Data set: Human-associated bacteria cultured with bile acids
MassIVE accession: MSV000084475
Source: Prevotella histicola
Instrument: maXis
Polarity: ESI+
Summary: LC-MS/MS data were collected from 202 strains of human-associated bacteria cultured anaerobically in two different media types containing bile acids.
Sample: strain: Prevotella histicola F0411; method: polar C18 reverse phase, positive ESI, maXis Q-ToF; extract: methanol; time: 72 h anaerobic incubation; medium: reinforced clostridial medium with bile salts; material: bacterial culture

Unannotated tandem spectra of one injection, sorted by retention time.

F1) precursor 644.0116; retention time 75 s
#Peak m/z	RelativeIntensity %
166.0852	20
215.1432	31
310.1295	53
316.1856	19
328.1546	19
357.1719	19
399.1724	100
400.1796	19
456.2167	18
478.1791	19
487.2071	22
488.2147	28
622.0317	19
644.0076	50

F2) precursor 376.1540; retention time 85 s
#Peak m/z	RelativeIntensity %
116.0707	14
150.0923	17
180.1035	7
198.1137	23
215.1395	6
216.1237	100
217.1272	10
242.1044	6
293.1505	40
294.1546	9
323.1608	6
341.1712	35
342.1758	9
359.1831	8

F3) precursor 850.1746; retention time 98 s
#Peak m/z	RelativeIntensity %
86.0961	4
183.1512	1
229.1551	100
230.1580	15
231.1694	19
622.0280	8

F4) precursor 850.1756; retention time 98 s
#Peak m/z	RelativeIntensity %
86.0966	3
183.1493	2
229.1554	100
230.1579	12
231.1699	20
622.0313	4
644.0142	1

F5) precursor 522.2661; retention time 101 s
#Peak m/z	RelativeIntensity %
110.0731	21
136.0765	24
196.1356	27
230.1378	62
248.1466	22
263.1745	100
291.1701	28
293.1479	26
293.1855	22
294.1415	17
295.1421	17
311.1956	28
329.1982	18
438.2234	26

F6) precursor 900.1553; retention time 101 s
#Peak m/z	RelativeIntensity %
116.0709	34
121.0654	1
122.0729	1
136.0753	36
137.0809	2
158.0331	2
253.0855	1
262.1104	4
279.0964	1
279.1346	100
280.1346	12
281.1389	2
332.1447	2
633.5964	1

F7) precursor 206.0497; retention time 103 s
#Peak m/z	RelativeIntensity %
84.0448	8
86.0060	34
96.0431	11
100.0224	100
114.0361	16
131.9495	8
132.0104	14
139.0853	8
142.0319	25
143.0321	10
146.0300	10
172.0292	7
183.1158	7
192.1603	9

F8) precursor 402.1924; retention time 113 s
#Peak m/z	RelativeIntensity %
84.0811	100
86.0949	30
127.0862	45
136.0731	36
137.0751	23
148.0621	47
155.0829	33
183.1501	44
187.1112	27
195.0749	27
197.1296	36
258.1458	26
307.1799	25
355.1602	25

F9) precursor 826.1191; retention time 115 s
#Peak m/z	RelativeIntensity %
146.0621	2
159.0863	1
188.0717	32
189.0813	3
203.0554	3
205.0978	17
206.1041	2
382.6520	2
540.0194	1
622.0281	100
622.2529	1
623.0355	12
624.0346	2
644.0101	2

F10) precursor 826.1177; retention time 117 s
#Peak m/z	RelativeIntensity %
144.0822	2
146.0595	4
159.0916	1
188.0714	40
189.0734	5
205.0980	15
206.1003	2
540.0075	1
622.0289	100
623.0343	15
624.0322	2

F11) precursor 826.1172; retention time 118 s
#Peak m/z	RelativeIntensity %
132.0799	1
146.0645	2
147.0614	1
159.0938	1
188.0716	31
189.0750	5
205.0986	15
540.0065	2
622.0289	100
623.0292	11
624.0355	2
644.0143	1

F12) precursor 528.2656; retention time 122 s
#Peak m/z	RelativeIntensity %
110.0714	51
188.0708	100
202.0903	37
229.0984	65
236.1066	47
244.1653	35
254.1104	59
258.1170	40
264.1001	33
272.1232	38
276.1205	31
349.1349	46
349.1884	77
385.2117	51

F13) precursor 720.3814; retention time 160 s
#Peak m/z	RelativeIntensity %
195.1134	3
216.1225	6
234.1337	3
263.1393	28
264.1422	4
279.1724	6
297.1815	6
307.1683	7
315.1945	3
325.1780	4
343.1841	3
360.1925	100
361.1950	22
666.3470	3

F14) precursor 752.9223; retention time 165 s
#Peak m/z	RelativeIntensity %
215.1398	100
226.1198	14
316.1900	16
340.1631	27
425.2478	19
453.2443	46
454.2510	15
489.2341	28
635.3525	24
636.3513	19
638.3548	19
653.3591	57
654.3618	18
751.3616	18

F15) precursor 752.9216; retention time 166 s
#Peak m/z	RelativeIntensity %
215.1397	100
216.1411	13
226.1192	26
316.1873	15
340.1641	28
425.2509	15
453.2462	40
454.2496	11
635.3517	19
636.3502	14
638.3526	27
653.3635	51
654.3651	18
751.3675	12

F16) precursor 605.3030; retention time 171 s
#Peak m/z	RelativeIntensity %
183.1520	48
198.1164	64
211.1446	51
216.1244	42
234.1330	51
249.1611	100
279.1713	81
297.1845	89
307.1650	51
325.1768	82
346.1527	42
425.2090	48
425.7125	42
578.7901	34

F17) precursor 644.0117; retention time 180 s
#Peak m/z	RelativeIntensity %
86.0954	19
120.0792	18
199.1095	52
213.1224	23
227.1038	36
229.1158	23
229.1529	19
342.1830	49
344.1843	100
345.1853	42
455.2638	52
583.3250	87
584.3286	32
644.0181	49

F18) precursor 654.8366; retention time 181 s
#Peak m/z	RelativeIntensity %
86.0949	26
198.1152	26
216.1206	53
234.1356	26
249.1583	32
279.1664	47
297.1838	54
307.1740	50
325.1784	27
360.1956	100
426.2096	40
474.7385	60
475.2485	90
612.8165	38

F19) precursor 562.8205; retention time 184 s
#Peak m/z	RelativeIntensity %
86.0967	62
101.0734	37
120.0822	28
171.1482	68
199.1438	100
217.1350	56
227.1020	61
342.1821	69
344.1752	48
345.1896	58
424.1960	32
455.2689	71
492.8247	28
518.1985	29

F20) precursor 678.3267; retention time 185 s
#Peak m/z	RelativeIntensity %
155.0793	19
167.0832	22
185.0945	15
211.1411	31
213.1227	33
229.1549	100
261.1625	15
326.1629	17
355.1673	18
422.2398	18
436.1674	21
440.2409	31
534.2270	43
535.2646	19

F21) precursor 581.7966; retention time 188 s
#Peak m/z	RelativeIntensity %
115.0908	20
116.0692	18
120.0855	30
171.1492	42
226.1166	22
344.1768	18
368.6731	41
410.2125	24
482.7170	22
532.2645	59
532.7628	34
535.7699	26
574.2960	19
581.7946	100

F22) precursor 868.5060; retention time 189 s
#Peak m/z	RelativeIntensity %
136.0830	11
159.0940	10
269.1666	10
284.1403	10
293.1499	11
376.1918	12
477.2115	9
564.8149	10
706.3325	12
748.6638	10
795.8461	11
835.9298	9
866.5115	11
868.4962	100

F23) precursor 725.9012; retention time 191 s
#Peak m/z	RelativeIntensity %
245.1138	100
246.1156	9
296.1977	7
395.2700	8
455.2640	13
472.2950	6
507.2881	7
525.3097	7
555.3309	6
583.3237	14
584.3274	15
606.3539	12
624.3703	22
625.3764	11

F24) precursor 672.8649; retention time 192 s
#Peak m/z	RelativeIntensity %
171.1094	17
197.1255	28
199.1035	31
199.1438	19
244.1337	17
245.1157	77
296.1989	19
298.1768	60
301.1164	16
473.2770	100
474.2780	20
504.7561	16
622.8604	17
672.8641	20

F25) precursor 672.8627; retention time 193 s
#Peak m/z	RelativeIntensity %
169.1361	46
197.1360	21
199.1057	55
199.1439	19
245.0928	21
296.1993	36
298.1773	100
369.2501	35
397.2420	57
473.2647	36
496.3136	49
544.2953	24
551.8137	18
672.8623	39

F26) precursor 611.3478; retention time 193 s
#Peak m/z	RelativeIntensity %
86.0966	7
195.1164	8
197.1291	18
245.1162	100
246.1186	15
296.1971	24
314.1855	7
342.1857	10
355.1606	7
395.2711	10
396.2755	8
583.3293	18
608.8462	10
609.3450	8

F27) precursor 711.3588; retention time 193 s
#Peak m/z	RelativeIntensity %
86.0965	21
215.1407	21
230.1117	29
296.1631	23
313.1505	20
331.1594	37
428.2131	100
429.2198	38
442.2367	23
526.2789	20
600.7778	17
622.3383	17
672.3367	16
698.3832	21

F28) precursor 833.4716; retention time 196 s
#Peak m/z	RelativeIntensity %
245.1146	100
343.1965	8
444.2467	8
525.2956	8
583.3227	21
599.5372	8
625.3621	7
640.3839	7
820.4875	9
821.4905	11
827.4233	30
828.4397	19
829.4518	9
831.4012	8

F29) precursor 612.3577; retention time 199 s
#Peak m/z	RelativeIntensity %
86.0950	21
171.1492	52
199.1097	35
199.1460	100
227.1036	50
245.1186	33
247.1302	23
298.2137	38
344.1813	77
455.2646	25
472.2937	17
566.2982	15
583.3275	71
584.3326	18

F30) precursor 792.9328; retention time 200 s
#Peak m/z	RelativeIntensity %
86.0964	24
199.1116	15
213.1249	14
227.1028	29
344.1823	100
455.2647	20
500.2776	12
574.3393	13
583.3272	17
640.3478	13
644.0091	13
729.9348	13
767.3539	12
790.8703	18

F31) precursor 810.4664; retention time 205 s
#Peak m/z	RelativeIntensity %
86.0977	5
195.1163	5
197.1321	7
263.1445	19
333.0679	4
360.1920	100
361.1956	29
362.1949	6
459.2653	4
519.3015	3
638.3473	4
639.3486	4
766.2893	3
808.3715	3

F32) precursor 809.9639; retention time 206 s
#Peak m/z	RelativeIntensity %
195.1120	5
197.1335	3
213.1199	3
244.1328	3
263.1405	32
355.0462	4
360.1929	100
361.1950	33
362.1978	5
459.2585	9
625.3735	3
638.3447	5
644.0319	4
722.4008	3

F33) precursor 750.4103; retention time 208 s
#Peak m/z	RelativeIntensity %
86.0955	21
233.1286	36
243.1120	44
245.1142	100
246.1156	30
261.1230	21
360.1920	74
372.1837	19
376.1875	29
377.0287	18
377.2069	25
584.3358	31
604.3240	20
666.8058	23

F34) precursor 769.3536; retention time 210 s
#Peak m/z	RelativeIntensity %
87.1058	11
129.1010	11
159.0922	12
167.0715	12
183.1124	14
197.1263	19
224.1561	11
227.1712	11
425.2148	16
591.2567	11
622.0339	15
654.3229	12
672.3040	18
769.3475	100

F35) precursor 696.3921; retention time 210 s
#Peak m/z	RelativeIntensity %
86.0966	31
155.1198	13
199.1053	12
200.1413	28
228.1358	24
245.1133	100
308.1992	15
342.1728	22
417.7360	14
455.2674	19
472.2971	28
488.2792	14
583.3262	35
584.3276	18

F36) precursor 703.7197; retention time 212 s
#Peak m/z	RelativeIntensity %
155.1207	20
183.1137	34
200.1412	97
201.1413	18
217.0791	18
227.1035	20
245.1132	100
425.2090	48
425.7094	23
638.3510	24
644.0045	60
644.9967	21
655.3147	19
683.8065	26

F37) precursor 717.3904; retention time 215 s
#Peak m/z	RelativeIntensity %
84.0410	20
200.1363	23
245.1146	100
310.1524	33
342.1849	21
381.2148	42
409.2128	62
455.2650	23
480.2813	44
508.2748	40
509.2770	32
583.3153	52
584.3305	29
607.3475	26

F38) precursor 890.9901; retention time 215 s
#Peak m/z	RelativeIntensity %
169.1408	14
245.1185	25
263.1410	20
294.1733	18
360.1935	100
361.1909	16
368.7024	12
427.2667	13
455.1984	12
459.2682	19
560.2546	16
570.7626	12
704.3883	12
808.7299	13

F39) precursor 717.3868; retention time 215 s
#Peak m/z	RelativeIntensity %
169.1364	13
245.1145	100
246.1152	15
310.1431	13
342.1845	13
381.2122	29
409.2088	61
410.2126	20
455.2681	17
472.2924	14
508.2772	56
583.3248	60
584.3208	18
607.3460	23

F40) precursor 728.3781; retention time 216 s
#Peak m/z	RelativeIntensity %
101.0727	12
169.1335	23
245.1142	100
296.1931	13
355.1658	11
381.2153	34
382.2231	11
409.2073	48
410.2022	13
480.2823	17
508.2774	55
607.3381	17
629.3297	12
658.3572	16

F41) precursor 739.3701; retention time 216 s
#Peak m/z	RelativeIntensity %
310.1333	10
409.2073	13
453.2360	7
508.2852	12
600.3044	10
614.8047	15
623.3169	10
630.8362	9
644.0071	15
736.3578	83
736.8594	100
737.3630	56
737.8639	19
739.3696	42

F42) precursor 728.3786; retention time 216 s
#Peak m/z	RelativeIntensity %
152.0851	14
169.1344	19
245.1136	100
268.2016	24
310.1420	26
409.2130	90
410.2081	19
427.0984	15
455.2561	15
508.2795	44
509.2802	34
583.3387	20
607.3524	20
688.3729	15

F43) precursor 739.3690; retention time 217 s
#Peak m/z	RelativeIntensity %
508.2924	9
600.8155	12
614.3098	8
623.3123	10
644.0222	13
663.3434	11
672.8356	15
727.8537	8
736.2764	8
736.3685	72
736.8596	100
737.3560	35
737.8610	21
739.3684	61

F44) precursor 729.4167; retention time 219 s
#Peak m/z	RelativeIntensity %
200.1442	71
227.1046	65
228.1340	59
342.1824	47
344.1843	100
426.2413	22
454.2463	33
455.2693	52
456.2715	31
467.7809	37
583.3185	65
584.3281	46
638.3535	22
682.3851	25

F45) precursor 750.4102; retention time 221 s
#Peak m/z	RelativeIntensity %
160.0826	13
200.1425	37
228.1338	36
245.1159	100
270.1419	18
344.1790	23
439.2859	13
455.2664	15
497.2562	15
515.2722	13
583.3185	35
676.0349	15
678.9973	22
697.3458	16

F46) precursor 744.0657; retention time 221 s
#Peak m/z	RelativeIntensity %
86.0932	15
183.1149	25
200.1396	100
227.0993	12
228.1336	18
344.1952	17
475.2380	10
633.6781	15
638.3533	22
666.0240	72
666.3577	36
666.6889	31
668.3582	21
668.6954	18

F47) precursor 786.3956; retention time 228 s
#Peak m/z	RelativeIntensity %
104.0578	17
169.1358	17
344.1841	50
409.2073	17
493.2582	17
600.3196	20
614.2975	19
676.7733	16
680.3610	21
697.0264	19
736.8629	27
739.3940	24
739.8994	24
786.3922	100

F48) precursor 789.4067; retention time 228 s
#Peak m/z	RelativeIntensity %
86.0993	11
508.2809	8
537.5622	8
603.4759	9
614.3074	14
729.9334	9
736.3923	14
736.8766	20
753.8397	11
785.8956	70
786.3995	100
786.9031	45
787.4046	9
789.4067	56

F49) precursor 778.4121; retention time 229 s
#Peak m/z	RelativeIntensity %
169.1357	15
227.1034	20
296.1969	17
344.1818	29
381.2132	30
395.2686	19
409.2068	100
410.2125	22
480.2770	23
481.2831	14
508.2787	74
509.2811	37
607.3491	42
629.3267	19

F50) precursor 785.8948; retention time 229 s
#Peak m/z	RelativeIntensity %
90.9768	7
410.2117	6
508.2774	12
614.8190	10
713.3494	7
736.3572	12
736.8604	10
737.3656	7
737.8602	7
739.3614	6
739.8687	6
763.8717	6
777.8892	8
785.8948	100

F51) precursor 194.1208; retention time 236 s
#Peak m/z	RelativeIntensity %
98.0612	11
107.0505	50
108.0505	10
110.0583	14
115.9658	4
116.9619	6
134.0108	4
135.0441	100
136.0496	18
137.0471	6
154.0758	6
155.0040	6
163.0602	8
177.0231	5

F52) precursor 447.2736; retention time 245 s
#Peak m/z	RelativeIntensity %
91.0567	9
123.1152	10
162.1366	10
183.1210	17
194.1287	13
228.9608	10
242.9560	12
268.9710	10
270.9470	11
303.1220	10
312.8399	11
327.8636	10
369.0695	11
447.2712	100

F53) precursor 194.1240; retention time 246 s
#Peak m/z	RelativeIntensity %
77.9439	8
79.0534	8
84.9584	8
98.0578	12
104.0481	7
105.0486	11
107.0489	69
122.0547	8
135.0450	100
137.0219	8
152.1170	7
156.9605	8
164.9840	7
172.8967	8

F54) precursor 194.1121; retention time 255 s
#Peak m/z	RelativeIntensity %
94.0672	11
96.0507	11
98.9857	16
104.9580	10
107.0484	64
108.0512	12
113.0687	11
120.0788	6
135.0440	100
135.0920	10
136.0459	33
157.1094	6
161.9673	11
167.0200	7

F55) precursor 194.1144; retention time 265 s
#Peak m/z	RelativeIntensity %
79.0528	11
80.9886	5
82.9804	5
105.0712	7
106.9829	4
107.0503	44
133.0753	4
135.0443	100
135.0928	5
139.9411	5
162.0662	5
167.0271	7
167.9419	4
169.1334	5

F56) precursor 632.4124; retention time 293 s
#Peak m/z	RelativeIntensity %
337.2523	5
355.2645	100
356.2679	25
357.2714	3
373.2740	20
374.2789	6
410.2613	3
429.2311	3
431.2797	8
447.2437	13
448.2486	5
465.2539	25
466.2582	5
483.2644	5

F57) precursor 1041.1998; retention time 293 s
#Peak m/z	RelativeIntensity %
355.2639	37
373.2745	72
374.2780	21
623.4063	14
623.9125	13
632.4119	100
632.9144	90
633.4148	46
633.9177	14
817.5787	26
818.5860	18
855.5286	79
856.5328	39
857.5353	15

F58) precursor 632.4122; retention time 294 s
#Peak m/z	RelativeIntensity %
213.1659	3
319.2411	3
337.2553	4
355.2636	100
356.2680	27
357.2718	5
373.2751	20
374.2775	4
431.2781	17
447.2437	13
448.2456	5
465.2546	25
466.2542	7
483.2655	7

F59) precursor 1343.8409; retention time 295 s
#Peak m/z	RelativeIntensity %
431.2778	46
432.2814	11
433.2789	2
449.2882	3
450.2935	1
839.5629	100
840.5659	47
841.5679	14
842.5667	3

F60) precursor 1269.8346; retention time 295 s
#Peak m/z	RelativeIntensity %
453.2576	21
454.2607	6
471.2633	4
843.5536	2
855.5415	3
856.5439	7
857.5237	4
858.5367	2
861.5428	100
862.5453	47
863.2496	3
863.5501	21
864.5591	6
1262.0059	2
